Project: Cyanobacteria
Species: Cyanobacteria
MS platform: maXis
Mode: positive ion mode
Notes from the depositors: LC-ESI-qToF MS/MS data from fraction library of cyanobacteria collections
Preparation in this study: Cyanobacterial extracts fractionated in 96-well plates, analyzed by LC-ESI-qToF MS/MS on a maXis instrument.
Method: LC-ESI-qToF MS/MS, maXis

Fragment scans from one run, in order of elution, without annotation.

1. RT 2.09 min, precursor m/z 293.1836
strong (>30%): 160.1333
medium (5-30%): 273.2158 291.1530 161.1376 142.1199 113.0867 140.1035 150.9542 123.0089 143.1292 162.1446 223.0441 226.8795 221.8302 226.9544 271.8695 154.9361 291.1099 112.1090 249.1158 161.0643
weak (<5%): 236.9463 141.1150 161.1730 224.1689 277.1349 139.1057 159.0803 219.1353 291.2245 244.9092 274.2173 220.9626 251.0260 251.1994 249.2038

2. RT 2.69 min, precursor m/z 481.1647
strong (>30%): 461.5581 403.0644 402.2458 254.1380 199.0414 429.1179 382.4011 386.9912 442.2946 456.8077 366.1401 262.9467 312.1985 349.2684 400.9457 194.0891 441.2939 445.7909 311.1616 405.9483

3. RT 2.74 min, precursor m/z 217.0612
strong (>30%): 134.9569 180.9722 199.1425 180.0578 131.1283 160.1639 158.1154 192.9514 140.9944 215.0858 157.0437 197.0558 178.9466 127.1102 147.1133 215.1265

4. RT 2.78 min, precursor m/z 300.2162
strong (>30%): 240.9900 257.2464 235.9396 293.9876 263.0727 131.0828 243.7210 287.0817 141.1599 200.9241 244.2121 267.0643 285.1495 222.9133 262.1021 267.1553 162.9731 225.1174 283.0197 231.9947 221.1194 140.1455 264.9999 239.2370 220.1026 236.1689 262.1826 291.7604 189.0899 222.0140 237.0719 171.1284 221.9458 229.0759 280.1512 212.9404

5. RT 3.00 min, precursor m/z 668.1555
strong (>30%): 422.1883 339.1536 632.3153 295.1263 378.1709 224.0869 325.2037 506.2620 549.2697 633.3345 138.0537 587.2505 585.2528 63.9891 567.2419 270.9873 268.9568 588.2904 384.1696 329.2607 423.2110 254.9697 614.2538
medium (5-30%): 249.0933 593.1949 600.2972 624.2589 331.9528 457.2881 636.8846 281.1076 329.3149 332.9180 465.3063 507.2451 194.0613

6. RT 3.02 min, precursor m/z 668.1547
strong (>30%): 632.3167 339.1532 422.1894
medium (5-30%): 588.2852 423.2080 325.1370 504.2600 322.1537 503.2339 589.2278 633.3162 370.9193 554.9187 664.8630 196.0766 280.1644 384.1568 465.2313 585.2466 593.0356 243.9385 652.9609 218.0819 308.1436 625.2700 541.2405 585.3552 263.1372 588.9476 397.2288 107.9717 199.0751 206.0822 586.2647 150.0095 519.2507

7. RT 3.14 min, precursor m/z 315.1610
strong (>30%): 313.2111 161.0592 203.0537 274.0591 158.9638 279.1626 283.0730 277.2772 205.1604 270.8990 209.9222 207.1290 242.9200 258.2884 263.0887 251.1804 299.1486 136.9733 186.1188 237.1079 276.7307 240.1427
medium (5-30%): 159.1079 313.1556 313.2808 217.1073 154.9856 271.7152 295.2103 297.2276 297.1627 146.9923

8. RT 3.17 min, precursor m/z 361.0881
strong (>30%): 359.2151 358.2088
medium (5-30%): 140.1427 172.0629 150.0192 340.3044 285.8624 158.9674 203.0680 226.9512 283.0757 342.2381 211.8122 300.9170 277.0985 282.2101 275.0880 302.9225 320.7979 167.0313 240.9607 305.1537 129.9846

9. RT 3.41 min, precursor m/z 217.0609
strong (>30%): 109.1036 181.0845 215.0889 147.9786 169.0014 148.0149 201.1948 215.1281 177.0979 196.9579 209.0666 110.0180 178.9472

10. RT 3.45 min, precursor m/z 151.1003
strong (>30%): 135.1047 134.0969
medium (5-30%): 149.0262 136.1085 122.0944 123.8621 120.0815 137.1177 121.0785

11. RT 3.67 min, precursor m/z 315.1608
strong (>30%): 313.2064
medium (5-30%): 257.1826 239.1588 191.0296 255.1161 286.2188 312.3253 288.9324 125.0545 237.1118 292.8900 232.1887 235.1310 272.1419 294.1310 190.0462 231.0802 298.2270 277.1813 179.9618 226.9274 236.9577 270.9647 273.9308 237.1438

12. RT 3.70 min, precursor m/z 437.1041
strong (>30%): 434.2882 435.2885 341.1858
medium (5-30%): 316.9740 397.1968 365.4321 375.2688 239.1580 417.0145 219.0969 307.1452 359.9671 293.1759 209.1473 306.8871 397.2444 414.9608 366.9325 312.1949 300.9207

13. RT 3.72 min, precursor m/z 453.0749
strong (>30%): 315.1743 339.1634 413.3004 450.2747 451.2317 359.2425 135.0031 265.1261 377.9046 451.0246 300.9203 341.2409 321.2113 362.9598 237.9888 382.9616 407.0173 413.0334 392.9487 433.2376 263.0983 413.2622

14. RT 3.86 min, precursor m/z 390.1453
strong (>30%): 149.0241 167.0333
medium (5-30%): 341.2409 371.2334 387.2625 388.2023 279.1589 222.1098 327.2671 237.9243 327.1591 327.2095 353.9664 206.9314 351.0745 150.0249 195.1471 329.9799 360.4052 121.1026 263.9415 161.0011 258.1925 315.1555 372.7649 347.0220 200.1913 331.2194 230.8938 311.1959 253.9096 309.0454 266.9308 267.9333 289.1419 193.1559

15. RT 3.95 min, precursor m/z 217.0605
strong (>30%): 183.0557 140.9945 162.0584 100.1116 193.0123 210.1127 112.1217 156.1299 215.1268 198.9910 147.1134 213.0769 215.0885

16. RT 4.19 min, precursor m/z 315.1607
strong (>30%): 149.0606 313.2071
medium (5-30%): 313.2341 150.0643 257.0586 128.9498 109.1016 135.0031 255.9176 139.0751 172.1150 223.0588 189.1692 95.0868 312.9760 162.9716 235.0447 105.0349 174.1075 313.3352 147.0650 164.9464 221.9812 275.8608 297.2928

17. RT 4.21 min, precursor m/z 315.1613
strong (>30%): 149.0576 313.2108
medium (5-30%): 115.0420 229.9199 297.0389 229.0818 175.0752 150.0632 203.0282 149.0871 235.9395 141.1315 298.9214 197.0949 313.3106 241.8913 299.2002 228.9734 285.1830 105.0308

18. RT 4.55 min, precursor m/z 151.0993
strong (>30%): 135.1044 134.0968 132.0024
medium (5-30%): 136.1314 120.0820 111.9951 136.1071 132.0801 121.0828 149.0261 136.9755 111.0893

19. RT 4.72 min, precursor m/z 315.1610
strong (>30%): 313.2098 254.9570 273.1110 272.8381
medium (5-30%): 135.1164 262.1469 149.1429 173.1373 290.0630 151.0739 163.1545 295.2375 146.1181 234.8799 248.8985 313.2787 144.1020 293.9089 239.0891 199.0642

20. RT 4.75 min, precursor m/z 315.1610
strong (>30%): 313.2065 137.0990 105.0307 265.0190
medium (5-30%): 291.0092 230.8893 175.0829 93.0697 111.0452 229.1388 226.9871 202.8494 266.9891 179.9615 274.9160 313.3244 233.9352 258.9827 300.0576 280.0708 247.0123

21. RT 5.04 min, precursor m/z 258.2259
strong (>30%): 256.2639 243.1042 256.0101 220.1735 179.1085 103.0781 114.1240 163.0479 256.1952 101.0576 140.0674 225.1413 172.0969 197.9536 209.1878 200.1126 237.0137 215.1765 210.8952 238.9663 242.0060 256.2968 236.9586

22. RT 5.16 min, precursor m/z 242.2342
strong (>30%): 223.1775 207.1432 198.1354 143.9945 199.1732 130.9665 160.9833 176.1589 182.1707 107.9695 228.1609 194.0169

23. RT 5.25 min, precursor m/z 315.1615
strong (>30%): 313.2065
medium (5-30%): 175.0275 273.0416 268.0532 97.0626 174.1335 192.9013 166.1675 132.0984 251.9122 267.1645 218.0345 214.9191 230.9769 121.0608 275.1105 299.1653 189.0156 240.9818 171.0018 215.9795 267.9392 167.1077 239.1595 170.9523 214.1351 211.0681 262.2207

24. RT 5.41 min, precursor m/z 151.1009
strong (>30%): 135.1049
medium (5-30%): 134.0958 136.1075 133.0908 149.0215 116.9326 120.0755

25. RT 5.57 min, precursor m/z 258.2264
strong (>30%): 256.2959 219.1060 230.0500 179.1806 256.2549 197.1091 103.0802 145.1194 258.2249
medium (5-30%): 238.2072 256.1568 127.0744 111.0770 130.0415 179.9139 237.2131 189.1667 179.1273 214.9928 158.1256 218.0058 220.0762

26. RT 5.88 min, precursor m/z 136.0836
strong (>30%): 121.0887 120.0798 116.1051 134.0912 107.0741 106.0652
medium (5-30%): 122.0899

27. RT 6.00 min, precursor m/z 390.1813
strong (>30%): 149.0210 129.0694 387.1944 166.1009 327.8683 325.2108 176.0691 347.0142 143.0028 349.0152 371.2408 388.1583 222.1204 279.1557 320.6620 167.0332 329.1559 163.8083 388.2406

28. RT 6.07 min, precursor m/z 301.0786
strong (>30%): 258.2764 236.2512 215.0098 247.0656 258.2467 110.1078 173.0220 285.1895 299.0761 123.1169 240.9296 242.1151 253.2123 258.0772 263.0917 241.2355 140.1119 203.1217 223.9214 256.9181 245.0802 120.1322 257.2371 259.2486 245.1924 299.1806

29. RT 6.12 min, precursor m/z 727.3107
strong (>30%): 724.5058 301.1791 715.7533 723.5101 405.2084 440.9759 275.1174 447.2624 509.1466 638.0704 606.7406 661.9970 482.9239 129.9845 432.8274 301.1307 244.0097 338.2769 717.2768 725.4163 706.4737 592.8314 413.2657 427.2522 526.8278 542.8477 623.6356 226.9435

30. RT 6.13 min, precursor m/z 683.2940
strong (>30%): 199.0890 433.9750 301.1411 215.0915 226.9578 433.0179 258.9475 562.8310 227.1974 579.0883 279.2289 319.1138 602.5275 517.1300 641.3622 679.4941 205.0862 365.3064 376.2461 635.8254

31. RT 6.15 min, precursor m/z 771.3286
strong (>30%): 226.9451 692.7966 657.7997 191.1503 475.8348 326.8889 243.9474 744.9435 488.8940 584.7767 678.8197 227.9595 495.8842 388.2367 487.7990 764.7352 414.2594 768.4435 362.9253 505.4576 649.8567 768.5426

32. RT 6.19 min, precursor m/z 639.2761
strong (>30%): 553.2864 569.1231 226.9534 396.9073 427.8778 305.0666 311.1304 215.0916 271.1479 461.9471 619.5724 133.1046 347.1406 177.1138 375.1911 618.4135 457.8800 513.8410 594.7568 167.0076 357.1597 365.1670 553.9015 415.4474 573.7422 259.1302 301.9187 328.1172 221.1311 325.8466 497.9251 535.2614 637.3379 220.9328 347.1702 350.8918

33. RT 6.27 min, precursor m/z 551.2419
strong (>30%): 465.2405 155.0704 184.9480 184.0965 311.2115 466.2562 271.1525 331.1852 401.1891 115.9575 262.0989 548.4096 123.0707 426.8416 173.0773 272.9765 306.1419 391.8177 265.9598 451.2237 187.0895 200.0929 246.1160 313.1559 411.1150 520.2437 217.0631

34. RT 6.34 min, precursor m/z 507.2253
strong (>30%): 371.1652 259.1259 505.4599 223.1511 127.0353 488.3712 381.1926 382.2068 421.2154 451.7267 112.0501 452.1963 263.0985 328.8243 504.5282 126.0601 171.0620 324.1320 487.3471 491.3090 370.0499 485.1530 360.8854 289.1421 337.8053 347.2558 450.8305 407.8289 432.2402 422.1714 428.0099 482.7321 299.7927 391.0027 396.9156 422.2190

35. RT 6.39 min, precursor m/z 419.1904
strong (>30%): 251.1361 347.3296 366.0523 216.9166 393.8485 298.2782 336.9314 417.2989 333.1695 360.2162 377.2118 196.9579 228.0347 329.0225 385.3017 149.0238 228.2030 321.0832 395.7385 417.2406 304.8858 308.1503 376.2385 100.1114 304.9553 358.8615 416.2020 417.1479 321.1541 392.8810 293.1371

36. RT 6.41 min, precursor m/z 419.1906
strong (>30%): 227.2694 397.1854 133.0840 345.6779 397.1299 149.0265 172.9569 333.1638 387.3087 288.9257 180.1434 211.0918 361.1540 384.0692 151.1524 259.8229 293.1353 112.0501 185.1917

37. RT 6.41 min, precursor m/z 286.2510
strong (>30%): 146.1135 143.0840 284.2912 220.9355 98.0949 269.3064 268.3211 175.1465 145.0881 177.0452 284.3298

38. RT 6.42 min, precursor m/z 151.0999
strong (>30%): 135.1046 134.0957
medium (5-30%): 120.0816 93.0584 136.1108 132.0301 134.1191 112.0038 107.0803

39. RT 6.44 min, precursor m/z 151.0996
strong (>30%): 135.1047
medium (5-30%): 136.1074 122.0969 108.9874 87.0371 120.0812 134.0986 102.8762 133.0772 139.0613

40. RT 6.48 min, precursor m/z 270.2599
strong (>30%): 135.0024 151.1082 123.1192 144.1045 211.1205 101.0975 187.9886 193.2002 206.0307 199.1424 243.0688 128.9475 125.0922 201.0369 216.1115 130.9939
